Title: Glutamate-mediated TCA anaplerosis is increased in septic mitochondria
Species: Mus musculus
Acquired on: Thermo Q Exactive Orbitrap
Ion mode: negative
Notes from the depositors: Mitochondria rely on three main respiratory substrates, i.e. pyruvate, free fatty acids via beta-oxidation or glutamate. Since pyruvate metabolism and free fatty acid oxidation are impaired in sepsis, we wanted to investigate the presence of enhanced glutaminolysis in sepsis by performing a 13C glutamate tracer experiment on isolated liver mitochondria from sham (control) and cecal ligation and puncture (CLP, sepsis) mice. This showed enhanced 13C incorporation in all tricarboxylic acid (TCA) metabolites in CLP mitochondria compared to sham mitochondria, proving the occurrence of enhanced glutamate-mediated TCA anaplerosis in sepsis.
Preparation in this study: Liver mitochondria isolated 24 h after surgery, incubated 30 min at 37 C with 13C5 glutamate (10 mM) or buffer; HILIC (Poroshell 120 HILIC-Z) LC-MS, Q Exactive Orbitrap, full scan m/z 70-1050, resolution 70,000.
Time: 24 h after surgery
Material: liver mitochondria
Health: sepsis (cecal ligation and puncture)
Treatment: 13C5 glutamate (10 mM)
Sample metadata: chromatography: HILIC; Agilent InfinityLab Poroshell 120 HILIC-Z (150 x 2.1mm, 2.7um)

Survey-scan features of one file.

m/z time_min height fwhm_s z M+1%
306.244 33.20 2.3e5 6 - -
707.547 33.20 2.0e5 9 1 62
399.276 33.21 1.4e6 6 1 27
357.206 33.21 2.3e5 8 - -
694.482 33.22 5.4e5 83 - -
609.511 33.22 2.5e5 6 1 45
764.522 33.23 4.5e5 96 - -
392.248 33.23 3.0e5 10 - -
722.513 33.24 2.6e6 175 - -
748.528 33.24 3.3e5 77 1 52
698.513 33.24 2.3e5 82 1 59
862.593 33.25 3.1e5 69 - -
786.527 33.26 1.4e6 56 1 55
742.539 33.26 3.1e5 89 1 56
720.497 33.26 2.8e5 89 - -
765.526 33.26 2.2e5 92 - -
745.501 33.26 2.2e5 19 - -
583.474 33.27 2.6e6 5 1 35
605.456 33.27 7.1e5 5 1 40
740.523 33.27 3.3e5 38 - -
70.392 33.27 2.6e5 6 - -
695.485 33.27 2.3e5 71 - -
128.036 33.27 2.0e5 6 - -
70.393 33.28 4.8e5 7 - -
846.562 33.28 3.2e5 15 1 61
848.578 33.28 2.1e5 20 - -
333.206 33.29 2.5e5 15 - -
112.972 33.29 1.9e5 20 - -
626.527 33.30 6.0e5 10 - -
812.532 33.30 3.9e5 43 - -
981.793 33.30 3.5e5 10 1 58
738.507 33.30 3.0e5 74 - -
724.517 33.30 2.8e5 76 - -
295.229 33.30 2.5e5 10 - -
810.527 33.31 3.0e6 53 - -
798.563 33.31 1.9e6 8 1 56
1036.785 33.31 4.5e5 10 1 73
364.211 33.31 3.4e5 11 - -
773.532 33.31 2.4e5 82 - -
862.549 33.31 2.3e5 31 - -
581.456 33.32 2.8e6 8 1 39
611.509 33.32 2.1e6 11 1 38
347.221 33.32 4.3e5 11 1 24
282.241 33.32 3.9e5 6 - -
315.210 33.32 3.5e5 10 - -
481.332 33.32 3.2e5 17 - -
130.944 33.32 2.2e5 26 - -
213.075 33.32 2.1e5 7 - -
725.593 33.33 2.4e6 11 1 56
502.295 33.33 2.1e6 22 1 29
280.229 33.33 7.0e5 9 - -
280.245 33.33 5.3e5 9 - -
443.240 33.33 5.2e5 13 1 30
337.192 33.33 2.1e5 4 - -
214.071 33.34 8.9e5 414 - -
277.880 33.34 4.1e5 8 - -
280.597 33.34 4.0e5 7 - -
438.360 33.34 2.1e5 12 - -
655.422 33.35 1.9e6 9 1 45
811.530 33.35 1.5e6 56 - -
625.524 33.35 1.3e6 11 - -
935.655 33.35 4.3e5 7 1 79
683.547 33.35 2.7e5 11 - -
210.151 33.36 1.5e6 54 - -
279.248 33.36 3.3e5 5 - -
100.934 33.36 2.8e5 22 - -
727.600 33.36 2.5e5 11 - -
279.214 33.37 3.1e5 4 - -
691.398 33.37 2.1e5 6 1 55
279.251 33.38 3.2e5 10 - -
824.578 33.39 9.8e5 176 1 51
563.506 33.39 1.9e5 10 - -
677.620 33.39 8.3e5 7 1 41
886.549 33.40 1.1e6 38 - -
861.546 33.40 4.5e5 35 - -
915.526 33.41 1.5e6 5 1 55
698.286 33.41 5.0e5 8 1 45
526.461 33.42 4.4e5 10 - -
629.367 33.42 2.1e5 49 - -
433.358 33.43 2.3e5 12 - -
681.296 33.43 2.3e5 9 1 54
283.265 33.44 4.5e6 59 - -
457.402 33.44 1.6e6 19 1 31
671.268 33.44 3.3e5 8 1 37
77.260 33.44 3.2e5 8 - -
887.551 33.44 3.2e5 38 - -
77.259 33.44 2.0e5 7 - -
885.545 33.45 2.0e6 39 - -
397.381 33.45 2.3e5 10 - -
355.297 33.46 2.5e6 8 1 20
346.287 33.47 2.9e5 7 - -
711.307 33.48 2.5e5 9 - -
443.387 33.49 4.9e5 13 1 34
681.510 33.50 2.3e5 6 1 50
491.361 33.50 2.0e5 36 - -
461.292 33.51 3.3e6 8 1 29
596.575 33.51 8.2e5 19 1 40
446.359 33.51 3.3e5 31 - -
437.248 33.51 3.0e5 8 1 30
299.271 33.51 2.3e5 13 - -
309.223 33.52 4.3e5 8 1 26
415.250 33.52 2.8e5 7 1 29
401.292 33.52 2.0e5 9 1 32
267.234 33.57 4.2e6 3 - -
628.364 33.57 4.7e5 55 - -
604.363 33.59 3.0e6 37 1 33
445.355 33.59 1.4e6 32 - -
605.465 33.59 2.0e5 32 1 50
437.292 33.60 1.3e6 8 1 28
345.284 33.62 2.1e6 32 1 20
554.348 33.63 7.8e5 36 1 30
339.234 33.64 2.4e5 9 1 31
528.476 33.64 2.2e5 27 - -
455.423 33.67 4.6e5 9 1 29
349.237 33.67 2.4e5 14 - -
598.518 33.67 2.2e5 37 - -
405.224 33.69 2.8e5 7 1 25
481.315 33.71 3.4e5 36 - -
389.248 33.72 3.5e5 8 - -
212.072 33.72 2.6e5 25 - -
159.103 33.74 3.9e6 48 - -
331.268 33.74 2.0e6 33 1 17
480.311 33.81 1.2e6 45 - -
123.012 33.81 2.2e5 31 - -
215.185 33.81 2.1e5 43 - -
478.296 33.83 6.0e5 29 - -
218.140 33.85 2.2e5 53 - -
284.260 33.85 2.1e5 35 - -
690.284 33.86 3.8e5 20 - -
459.328 33.90 3.0e5 21 - -
463.308 33.92 1.1e6 11 - -
213.075 33.92 2.0e5 39 - -
464.311 33.95 3.4e5 10 - -
301.218 33.99 2.8e5 16 1 21
337.237 34.02 3.2e5 33 1 24
580.364 34.03 1.3e6 22 1 32
289.026 34.04 2.2e5 19 - -
96.960 34.06 1.4e6 43 - -
296.185 34.07 2.2e5 25 - -
218.987 34.07 2.0e5 18 - -
365.268 34.08 1.7e6 15 - -
447.272 34.08 6.6e5 15 - -
282.949 34.08 4.2e5 19 - -
275.011 34.08 3.1e5 18 - -
526.461 34.08 2.6e5 17 1 40
331.037 34.08 2.0e5 19 - -
246.982 34.09 4.8e5 20 - -
169.049 34.10 1.2e6 35 1 7
329.249 34.10 1.2e6 15 1 23
241.106 34.10 1.0e6 32 1 13
181.010 34.11 7.6e5 27 - -
366.272 34.11 3.7e5 13 - -
357.014 34.12 2.6e5 16 - -
411.253 34.12 2.0e5 14 - -
113.022 34.13 1.6e6 29 - -
185.044 34.13 5.6e5 27 - -
99.007 34.13 3.9e5 27 - -
323.110 34.13 2.4e5 29 - -
303.006 34.14 1.0e6 17 1 8
317.021 34.14 9.3e5 16 - -
277.029 34.14 8.1e5 24 - -
200.946 34.14 3.7e5 27 - -
235.018 34.14 3.6e5 20 - -
141.014 34.14 3.0e5 16 - -
157.012 34.14 2.9e5 15 - -
342.998 34.14 2.7e5 16 - -
328.985 34.14 2.6e5 17 - -
364.952 34.14 2.3e5 16 - -
227.091 34.14 1.9e5 26 - -
399.025 34.15 5.4e5 16 1 14
143.992 34.15 4.6e5 18 - -
481.029 34.15 2.1e5 13 - -
425.002 34.16 2.0e5 14 - -
385.009 34.16 1.3e6 16 - -
467.013 34.16 6.8e5 16 1 12
529.275 34.16 3.0e5 15 - -
248.998 34.16 2.6e5 14 - -
443.015 34.16 2.5e5 17 - -
163.004 34.16 2.2e5 2 - -
370.994 34.16 2.2e5 15 - -
331.001 34.17 5.8e5 19 - -
346.020 34.17 4.3e5 28 - -
373.048 34.17 3.9e5 17 - -
455.051 34.17 3.5e5 16 - -
413.041 34.17 2.0e5 16 - -
359.032 34.18 7.0e5 20 1 11
263.013 34.19 2.1e6 23 - -
441.036 34.19 5.0e5 22 - -
116.973 34.19 4.5e5 48 - -
251.052 34.19 3.4e5 30 - -
607.021 34.19 2.8e5 15 - -
583.024 34.19 2.7e5 16 - -
665.026 34.20 2.8e5 16 1 23
410.989 34.20 2.6e5 19 - -
345.016 34.21 4.9e6 28 - -
413.004 34.21 5.8e5 17 - -
469.009 34.21 5.5e5 17 1 14
549.016 34.21 2.8e5 15 - -
829.029 34.21 2.5e5 14 1 25
431.054 34.21 2.0e5 33 - -
333.055 34.22 6.3e5 30 - -
347.012 34.22 5.7e5 36 - -
525.018 34.22 3.7e5 16 - -
495.008 34.23 4.0e5 25 1 16
551.012 34.23 3.8e5 27 1 24
492.992 34.23 2.2e5 29 - -
427.020 34.24 4.4e6 25 1 11
415.059 34.24 8.4e5 25 - -
747.028 34.24 3.1e5 14 - -
633.015 34.24 2.4e5 14 - -
691.018 34.24 2.2e5 27 1 21
577.011 34.24 2.1e5 27 - -
689.023 34.24 2.0e5 14 - -
513.057 34.24 1.9e5 29 - -
509.024 34.25 2.6e6 24 1 14
591.026 34.25 1.5e6 21 1 16
485.026 34.25 4.7e5 24 - -
911.029 34.25 1.9e5 16 1 24
209.005 34.26 4.5e5 48 - -
141.014 34.26 3.3e5 11 - -
362.983 34.26 3.1e5 30 - -
773.020 34.26 2.0e5 20 - -
405.113 34.26 2.0e5 25 - -
567.029 34.27 9.5e5 23 - -
595.060 34.27 2.2e5 23 - -
497.062 34.29 6.9e5 22 1 15
523.039 34.29 3.2e5 17 - -
731.033 34.30 1.2e6 17 - -
649.031 34.30 9.1e5 22 1 20
813.034 34.30 8.1e5 19 - -
673.028 34.30 6.7e5 20 - -
574.995 34.30 2.8e5 29 - -
593.022 34.31 1.1e6 31 - -
797.040 34.33 2.0e6 16 1 21
675.024 34.33 9.5e5 26 1 19
895.035 34.33 5.2e5 17 1 29
977.036 34.33 3.6e5 16 - -
743.069 34.33 3.1e5 17 - -
755.030 34.33 2.4e5 17 1 26
70.340 34.33 2.2e5 17 - -
825.070 34.33 2.1e5 16 1 31
715.038 34.34 4.1e6 18 1 20
879.041 34.34 1.0e6 16 - -
961.041 34.34 7.4e5 16 1 24
757.026 34.34 5.7e5 22 - -
579.065 34.34 5.3e5 21 1 21
661.067 34.34 4.4e5 18 1 22
839.027 34.34 4.1e5 22 1 28
1043.041 34.34 3.4e5 12 1 22
921.028 34.34 3.0e5 20 1 29
307.028 34.34 2.8e5 21 - -
656.997 34.34 2.5e5 29 - -
732.036 34.34 2.2e5 16 1 28
594.025 34.35 2.1e5 29 1 26
619.021 34.36 7.1e5 26 - -
142.020 34.37 2.6e6 36 1 2
127.002 34.37 2.0e6 49 - -
783.024 34.37 2.5e5 22 - -
470.034 34.38 1.9e6 22 1 20
373.012 34.38 1.6e6 40 1 11
552.037 34.38 1.3e6 20 1 21
444.986 34.38 2.3e5 29 - -
880.045 34.38 2.2e5 17 - -
701.023 34.40 6.1e5 23 - -
455.015 34.41 1.2e6 35 - -
537.018 34.41 8.9e5 29 1 18
738.999 34.41 2.3e5 24 1 18
141.014 34.47 2.8e5 6 - -
291.008 34.49 9.2e5 42 - -
649.010 34.63 2.6e5 13 1 20
567.008 34.65 4.0e5 12 1 16
485.005 34.66 6.2e5 12 1 14
403.001 34.68 7.0e5 13 - -
320.998 34.72 4.0e5 13 - -
156.991 34.76 5.7e5 25 - -
611.042 34.83 2.8e5 6 1 30
325.018 34.83 2.1e5 11 - -
407.021 34.83 2.0e5 7 1 15
447.036 34.84 1.9e6 9 1 17
529.040 34.84 6.1e5 8 1 22
433.021 34.84 4.4e5 12 - -
365.033 34.86 2.5e6 9 1 12
284.030 34.86 4.8e5 9 1 24
301.027 34.86 3.8e5 8 - -
161.011 34.86 2.0e5 12 - -
507.045 34.87 8.1e5 6 1 35
283.029 34.88 4.4e6 11 1 5
343.038 34.88 1.7e6 7 1 23
187.010 34.88 1.3e6 11 1 5
425.042 34.88 5.3e5 7 1 27
269.014 34.88 4.5e5 11 - -
589.048 34.88 3.7e5 7 1 37
159.015 34.88 3.2e5 10 - -
173.031 34.88 3.1e5 11 1 17
157.036 34.88 2.6e5 11 1 16
329.022 34.88 2.2e5 6 1 27
174.002 34.89 4.2e5 10 1 15
351.017 34.89 3.8e5 11 - -
176.981 34.89 2.3e5 11 - -
671.050 34.89 2.1e5 7 1 38
523.023 34.91 2.3e5 12 1 25
359.016 34.92 6.2e5 12 1 11
441.019 34.92 2.9e5 12 1 19
189.009 34.93 4.6e5 22 1 5
463.014 34.96 3.1e5 21 - -
299.007 34.97 1.5e6 27 - -
220.997 34.97 3.0e5 23 1 7
189.980 34.99 3.6e5 27 - -
218.007 35.04 7.5e5 27 1 19
202.988 35.04 7.3e5 41 1 5
381.010 35.04 6.3e5 24 - -
374.993 35.04 2.5e5 17 1 13
231.979 35.06 2.9e5 22 1 7
115.921 35.07 1.9e6 26 - -
316.980 35.15 2.0e5 21 1 10
115.921 35.16 1.7e6 7 - -
234.977 35.16 1.4e6 24 - -
236.972 35.16 5.5e5 21 - -
115.921 35.48 1.6e6 9 - -
115.921 35.52 1.4e6 4 - -
115.921 35.70 1.4e6 4 - -
181.010 35.70 3.9e5 11 - -
115.921 35.75 1.3e6 5 - -
115.921 35.88 1.4e6 6 - -
115.921 36.00 1.3e6 30 - -
116.929 36.29 6.7e5 100 - -
115.921 36.58 1.0e6 8 - -
141.017 36.66 4.5e6 4 - -
181.010 36.70 4.0e6 30 - -
141.017 36.82 4.7e6 3 - -
141.017 36.87 4.8e6 4 - -
